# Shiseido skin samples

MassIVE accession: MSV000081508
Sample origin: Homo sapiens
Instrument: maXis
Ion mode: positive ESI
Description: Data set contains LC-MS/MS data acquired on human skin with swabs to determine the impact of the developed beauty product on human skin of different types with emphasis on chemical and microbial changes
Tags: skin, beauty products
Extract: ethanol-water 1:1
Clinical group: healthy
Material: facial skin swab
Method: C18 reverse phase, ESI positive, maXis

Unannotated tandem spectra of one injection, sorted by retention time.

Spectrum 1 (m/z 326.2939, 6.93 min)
#mass,height
93.0689,116
97.0994,79
107.0823,140
121.0965,81
247.2448,160
265.2486,180
266.2578,108
267.1659,147
267.9952,65
269.1205,154
269.1592,75
282.0371,67
307.1947,112
307.2585,48
308.2983,150
308.3245,133
309.2784,999
310.2763,85

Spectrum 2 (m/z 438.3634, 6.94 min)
#mass,height
89.0592,85
133.0855,65
169.1910,113
230.1434,84
239.1490,999
241.1141,66
241.1550,64
257.2625,88
279.1268,86
285.2831,101
319.1956,76
339.8932,74
370.1747,85
383.8172,91
421.3475,108
422.3646,81
435.2685,67
435.7713,78

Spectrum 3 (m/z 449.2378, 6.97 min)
#mass,height
369.2957,999
370.2997,305
413.1935,21

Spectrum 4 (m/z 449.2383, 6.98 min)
#mass,height
89.0574,47
121.0978,25
163.0793,35
181.1083,22
255.2304,134
277.0998,28
322.2003,31
325.2085,33
366.1428,29
369.2976,999
370.3014,313
371.3035,54
404.3099,27
405.2205,26
434.3358,22
446.3391,22
446.8581,23
447.2867,38

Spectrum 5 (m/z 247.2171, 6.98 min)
#mass,height
85.0994,105
89.0569,104
112.0788,58
121.0865,66
167.0252,95
194.1337,127
198.0319,46
211.2066,71
227.2049,42
229.1668,87
229.2181,999
230.2250,191

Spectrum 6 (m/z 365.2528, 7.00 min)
#mass,height
90.9668,191
146.8680,191
257.1859,680
263.2051,989
303.1808,999
317.1821,882
319.1483,351
337.1590,478

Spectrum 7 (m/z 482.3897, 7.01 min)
#mass,height
123.1106,116
177.1170,157
205.0824,128
253.1886,207
261.1480,180
283.1776,148
289.2076,221
297.0851,110
305.2008,113
312.7923,113
369.1489,113
405.8721,187
465.2133,366
465.2504,142
465.3798,999
466.3803,257
467.2486,129
480.4067,355

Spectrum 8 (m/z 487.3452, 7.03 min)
#mass,height
151.0924,382
163.1434,284
180.9876,358
195.1187,399
251.1644,275
301.0975,325
302.3008,350
309.2744,345
329.9986,354
386.8958,304
391.3402,999
393.3547,531
408.3642,341
447.2835,337
451.2963,308
480.5116,296
485.2495,485
485.3584,275

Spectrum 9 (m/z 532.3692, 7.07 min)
#mass,height
87.0411,252
101.0931,245
115.0723,231
117.0916,999
157.1220,276
175.1349,763
195.1495,196
204.1537,352
224.1579,178
233.1727,613
251.1890,170
291.2162,253
367.2694,528
425.3055,389
435.3715,300
452.4005,263
483.3523,193
530.2637,178

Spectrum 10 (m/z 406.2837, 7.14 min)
#mass,height
140.0369,999
141.0392,25
142.0310,44

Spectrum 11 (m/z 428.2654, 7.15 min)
#mass,height
97.0970,42
133.0850,71
162.0177,999
162.0552,43
162.1257,47
177.1124,56
180.0268,68
188.1030,33
189.0180,40
211.1496,35
276.1465,51
304.1255,34
324.3230,61
325.3247,92
329.2087,49
334.1835,44
375.1985,35
377.1407,33

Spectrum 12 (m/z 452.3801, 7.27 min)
#mass,height
89.0594,62
112.0472,47
133.0855,130
147.0950,38
177.1105,106
191.1278,52
239.1493,999
240.1543,94
271.8753,38
320.0913,51
329.2934,42
357.2145,37
405.2118,38
423.8550,37
435.3607,81
436.3686,128
444.2446,70
450.2591,920

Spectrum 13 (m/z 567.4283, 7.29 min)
#mass,height
89.0580,307
97.0985,133
117.0896,282
133.0854,999
177.1141,575
221.1384,112
233.1744,182
283.1698,161
283.2631,125
285.2795,655
309.2021,119
309.2266,135
329.3113,146
367.2700,158
371.2204,610
389.2470,115
435.3609,124
523.4181,253

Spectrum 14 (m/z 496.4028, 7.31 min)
#mass,height
89.0576,62
127.1460,26
133.0836,126
177.1090,74
178.1143,21
239.1509,37
283.1748,84
285.2810,40
286.2848,24
329.2990,33
479.3919,999
480.3938,277
481.3983,41

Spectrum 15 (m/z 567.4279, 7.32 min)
#mass,height
99.0796,368
99.1148,209
101.0981,268
117.0908,999
133.0855,388
175.1286,849
190.1189,203
207.0554,201
233.1717,603
262.1947,223
283.2614,607
347.2379,276
349.2602,234
423.3100,213
466.3476,254
494.7497,266
501.4028,256
514.7218,205

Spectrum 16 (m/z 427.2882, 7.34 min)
#mass,height
162.0177,999
164.0190,86
275.1848,64
308.1177,58
324.3133,27
339.2172,39
341.2456,45
347.3238,76
352.8602,37
382.8177,66
418.6869,55
425.3165,100
425.4291,22

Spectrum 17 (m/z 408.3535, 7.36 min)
#mass,height
89.0564,39
99.1163,21
133.0830,54
140.0377,293
141.0388,26
142.0320,34
151.0984,55
177.1092,31
195.1219,121
285.2772,25
329.3068,34
391.3417,999
392.3438,236
406.2990,70

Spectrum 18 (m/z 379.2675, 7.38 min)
#mass,height
202.1040,439
203.0148,378
248.9427,401
328.9116,560
331.0545,575
336.2375,484
342.7927,515
345.2241,424
361.2901,999
362.2884,568

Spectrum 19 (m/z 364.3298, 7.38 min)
#mass,height
88.0471,49
89.0581,122
97.0970,135
108.0737,51
133.0878,70
151.0679,35
151.0953,302
184.2089,62
200.8753,51
248.9811,48
285.2826,86
294.1500,56
327.2962,54
341.1704,26
347.3202,999
348.3205,270

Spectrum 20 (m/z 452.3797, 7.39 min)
#mass,height
89.0583,236
95.0823,207
195.1184,280
207.0636,219
247.2364,172
249.2844,233
251.0764,174
291.9786,198
300.1248,203
311.2954,337
369.2267,167
413.1568,163
413.2076,290
432.7739,236
435.0606,163
435.3681,297
450.2637,999
450.8043,231

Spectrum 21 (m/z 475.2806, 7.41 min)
#mass,height
91.0806,160
224.1699,153
251.0458,448
283.2576,84
307.1105,999
309.1096,111
311.2987,143
352.8190,99
363.1747,466
364.1915,107
372.0791,84
419.2365,767
420.2387,246
450.8484,115
472.2960,92
472.3362,229
473.2390,92
473.3324,112

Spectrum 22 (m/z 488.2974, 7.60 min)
#mass,height
123.1170,450
133.0810,895
171.0608,321
187.1670,485
189.1077,307
221.1378,489
231.1232,489
265.2507,455
266.9557,524
311.2912,999
312.2894,331
395.2068,395
406.2094,420
437.0932,460
471.0834,445
484.2293,420
485.3076,326
486.3783,648

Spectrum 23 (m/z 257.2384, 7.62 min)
#mass,height
89.0620,999
95.0878,581
101.0587,918
108.9213,345
131.1048,354
153.1273,981
163.1438,418
173.1672,536
184.9977,363
201.1739,545
212.8757,826
233.2193,554
239.9615,163

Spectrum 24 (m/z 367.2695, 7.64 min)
#mass,height
109.1055,779
131.0721,733
147.1073,605
173.1309,743
193.0106,532
202.8577,165
318.1054,165
349.8924,403
365.2649,999

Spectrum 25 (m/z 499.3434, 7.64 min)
#mass,height
95.0843,194
110.1073,268
175.1499,256
216.9194,140
245.8370,185
273.2031,283
311.2946,999
312.2948,352
317.2138,164
329.2016,236
381.3066,101
467.3011,60
468.8726,164
479.3969,131
480.2237,247
496.3234,247
497.2921,143
497.3563,760

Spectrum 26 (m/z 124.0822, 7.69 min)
#mass,height
123.0893,232
123.1068,135
124.0851,999
124.1154,186

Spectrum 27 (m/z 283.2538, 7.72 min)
#mass,height
111.0785,225
121.1016,115
123.1147,179
125.0955,194
139.1095,248
143.1065,249
149.1329,382
157.1228,152
163.1446,122
167.1459,173
171.1386,155
181.1578,317
191.1796,132
209.1886,264
247.2398,737
248.2448,165
265.2535,999
266.2535,153

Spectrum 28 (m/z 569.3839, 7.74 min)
#mass,height
81.0272,613
89.0576,660
94.0770,636
99.0779,565
133.0844,613
175.1350,731
191.1279,999
227.2344,577
313.1981,452
329.3030,731
330.3341,571
393.1609,613
523.4122,607
530.1237,654
551.4501,791
551.4796,636
552.4590,541
553.4530,619

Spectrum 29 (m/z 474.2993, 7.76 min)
#mass,height
89.0576,442
93.0695,999
210.1171,796
235.1591,435
257.1304,485
267.1479,471
303.1345,347
377.2250,601
427.2523,565
437.2688,507
439.7233,130
441.3330,384
463.8229,804
472.3770,717

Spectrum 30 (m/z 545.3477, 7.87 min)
#mass,height
99.0797,343
101.0958,245
157.1216,552
175.1385,157
279.1654,118
328.8601,120
372.2450,192
441.3320,120
491.4082,120
492.3436,108
524.3441,150
524.8297,123
525.1567,170
542.8835,122
543.3868,999
543.4248,243

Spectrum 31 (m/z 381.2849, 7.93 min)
#mass,height
215.8889,760
253.1489,187
280.1149,541
326.8073,854
343.9159,510
363.3198,999
379.2853,760

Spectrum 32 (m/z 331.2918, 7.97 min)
#mass,height
90.0271,115
101.0371,999
114.0795,461
211.0193,115
224.8851,115
270.8416,384
314.0840,506
316.1758,487

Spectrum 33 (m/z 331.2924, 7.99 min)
#mass,height
95.0117,751
113.0785,751
147.0849,681
148.0819,766
149.0588,697
163.9097,689
169.9190,139
251.2706,294
279.2123,240
313.2899,999
329.1201,558
329.1495,673

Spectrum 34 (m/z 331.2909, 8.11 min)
#mass,height
113.0779,853
117.0705,853
131.0853,898
144.9204,202
162.9135,550
190.9664,595
197.1742,875
231.8723,830
236.8814,651
245.2259,875
284.8089,718
308.9025,999
313.2868,561

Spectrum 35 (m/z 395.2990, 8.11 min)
#mass,height
184.8841,183
217.9298,461
330.8198,335
352.8297,676
370.9634,354
393.2965,999

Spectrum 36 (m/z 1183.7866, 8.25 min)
#mass,height
214.0778,825
277.2077,537
419.2293,560
466.9687,734
519.2179,855
520.4679,620
544.2949,545
648.7226,537
803.5936,545
808.4088,537
906.7833,999
911.8043,825
982.8161,696
994.9692,658
1063.6239,688
1072.8771,802
1141.7810,825
1156.2128,537

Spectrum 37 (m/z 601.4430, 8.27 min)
#mass,height
109.0988,686
117.0940,915
175.1330,588
183.0346,588
215.1653,572
232.0922,503
232.9668,564
284.8199,420
309.1874,641
343.0232,496
372.2546,473
429.2933,694
454.6809,435
487.2967,511
582.3737,656
585.1163,488
598.4004,999
599.4688,503

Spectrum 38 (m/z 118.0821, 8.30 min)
#mass,height
99.5099,259
118.0846,999

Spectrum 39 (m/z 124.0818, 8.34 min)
#mass,height
83.0621,999

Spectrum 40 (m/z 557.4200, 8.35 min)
#mass,height
133.0803,771
158.0912,999
165.1636,841
229.9658,920
263.0759,596
366.3361,535
371.2210,657
413.2675,596
413.3019,955
414.2734,719
429.2243,920
432.2911,605
463.3921,868
480.4197,666
513.6857,570
516.8864,570
553.1428,613
554.4722,885

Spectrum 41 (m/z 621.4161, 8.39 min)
#mass,height
81.0299,194
99.0802,297
115.0740,239
117.0892,275
157.1214,999
158.1271,78
175.1343,303
206.1377,151
215.1623,179
216.1685,84
233.1748,355
273.2032,108
291.2209,200
331.2448,73
349.2581,102
353.2264,75
429.2803,88
487.3223,92

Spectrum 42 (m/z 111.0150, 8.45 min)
#mass,height
97.0066,999
100.0101,735

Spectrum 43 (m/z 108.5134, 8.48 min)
#mass,height
86.9633,999

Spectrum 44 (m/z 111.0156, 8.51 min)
#mass,height
110.0159,952
110.0730,819
111.0561,695
111.0870,523
111.1334,999

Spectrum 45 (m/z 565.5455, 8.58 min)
#mass,height
115.1125,98
127.0384,163
185.1326,122
263.2741,92
281.2955,251
282.2804,844
283.2766,330
284.8105,94
299.3048,418
309.3523,90
310.3127,999
311.3129,131
312.3145,89
327.3204,103
327.3828,90
417.7708,95
433.2705,100
518.6199,147

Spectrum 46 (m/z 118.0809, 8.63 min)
#mass,height
117.8841,133
118.0873,999
118.1254,165
118.2866,73
118.3693,116

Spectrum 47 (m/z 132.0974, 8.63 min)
#mass,height
86.0943,622
86.1152,221
91.0073,244
109.0191,224
111.0194,195
115.9621,89
132.1011,999

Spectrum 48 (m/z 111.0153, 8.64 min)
#mass,height
109.0155,999

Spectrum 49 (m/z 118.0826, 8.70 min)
#mass,height
100.8136,60
103.4642,32
108.5149,161
118.0834,999

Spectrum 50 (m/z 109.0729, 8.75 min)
#mass,height
93.0464,134
109.0746,999

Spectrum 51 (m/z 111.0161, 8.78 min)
#mass,height
88.9984,999
92.9459,254
102.9672,179
109.0172,678

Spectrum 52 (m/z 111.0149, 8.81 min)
#mass,height
110.0166,287
110.0686,999
111.0665,188
111.0906,254

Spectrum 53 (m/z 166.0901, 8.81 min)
#mass,height
83.0616,321
124.0860,999
124.1072,290
125.0881,234
126.0945,253
149.0556,194

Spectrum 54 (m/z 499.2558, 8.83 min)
#mass,height
95.0478,628
95.0843,615
190.8973,469
204.9954,676
261.1771,512
284.8169,999
285.8087,372
294.8869,554
379.1895,487
423.2391,104
445.0517,225
447.3593,110
451.6878,341
472.7199,658
482.7476,427
491.3069,609

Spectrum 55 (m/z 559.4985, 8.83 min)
#mass,height
81.0272,607
162.9068,834
167.1128,460
173.1139,417
177.1171,490
217.0928,490
233.1471,362
290.0901,294
291.2209,674
342.7634,999
354.8997,264
407.2957,343
448.8082,294
459.8749,490
461.3274,233
487.2294,533
515.7575,398
557.4277,374

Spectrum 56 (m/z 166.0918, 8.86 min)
#mass,height
81.0389,999
107.0601,450
124.0832,887
125.0794,762
125.0912,749

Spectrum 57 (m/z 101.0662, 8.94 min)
#mass,height
100.0502,67
100.0761,386
100.1083,256
101.0710,999

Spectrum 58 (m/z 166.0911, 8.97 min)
#mass,height
83.0265,999
120.0769,980
123.0924,485
124.0887,349
162.0056,175

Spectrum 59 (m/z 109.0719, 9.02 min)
#mass,height
109.0740,999
109.0900,205

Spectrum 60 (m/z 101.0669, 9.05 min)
#mass,height
100.1088,107
101.0713,999

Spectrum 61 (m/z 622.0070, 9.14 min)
#mass,height
118.0915,565
175.1295,544
190.9013,503
225.9262,503
245.1321,999
280.2550,531
287.1924,558
307.0679,675
389.2564,558
421.0048,772
455.9906,531
475.9854,489
509.2805,544
521.0007,489
540.0156,668
558.0197,710
602.3266,682
620.4123,937

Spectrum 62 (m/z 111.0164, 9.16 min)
#mass,height
109.0151,999

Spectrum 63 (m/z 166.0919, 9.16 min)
#mass,height
107.0594,848
108.0628,613
125.0917,933
148.0890,999

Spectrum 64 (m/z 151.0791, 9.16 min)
#mass,height
110.2666,515
110.5343,365
124.0878,999

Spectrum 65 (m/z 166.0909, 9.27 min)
#mass,height
98.0536,831
98.0744,999
124.0861,681
137.1193,159

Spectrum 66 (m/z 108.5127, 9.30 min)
#mass,height
108.5165,999

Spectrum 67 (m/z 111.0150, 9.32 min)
#mass,height
86.9389,467
87.9977,794
89.0007,280
94.0559,168
97.0098,999

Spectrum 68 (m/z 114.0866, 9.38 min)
#mass,height
97.0719,172
114.0889,999

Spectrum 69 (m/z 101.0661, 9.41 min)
#mass,height
100.1098,228
101.0699,999
101.0974,214
101.5042,188

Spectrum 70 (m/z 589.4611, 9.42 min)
#mass,height
189.0092,320
250.8605,320
252.9101,223
255.1483,197
256.2349,298
285.2396,220
315.2669,236
352.8956,129
525.3360,91
563.3408,142
583.3577,178
587.3810,285
587.5428,999

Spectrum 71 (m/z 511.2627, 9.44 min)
#mass,height
142.9381,999
142.9669,84
145.1022,145
160.9493,202
202.0978,129
225.0381,22
352.8123,43
361.1468,79
388.7746,34
416.8976,113
444.1179,116
469.3870,146
489.8704,80
490.8132,82
496.3916,124

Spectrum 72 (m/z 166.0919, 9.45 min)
#mass,height
124.0872,999
125.0872,941

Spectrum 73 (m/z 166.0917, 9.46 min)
#mass,height
107.0843,552
107.9712,536
111.1131,437
124.0906,999
126.0955,515
148.0863,265

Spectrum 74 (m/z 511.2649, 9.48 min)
#mass,height
142.9367,999
144.9355,100
145.0468,23
160.9491,114
175.9496,43
273.2565,59
274.8805,21
287.1768,39
314.0512,40
365.7973,37
372.9648,60
465.7805,56
466.7877,66
469.3850,34
470.3859,38
488.7466,39
496.2488,46
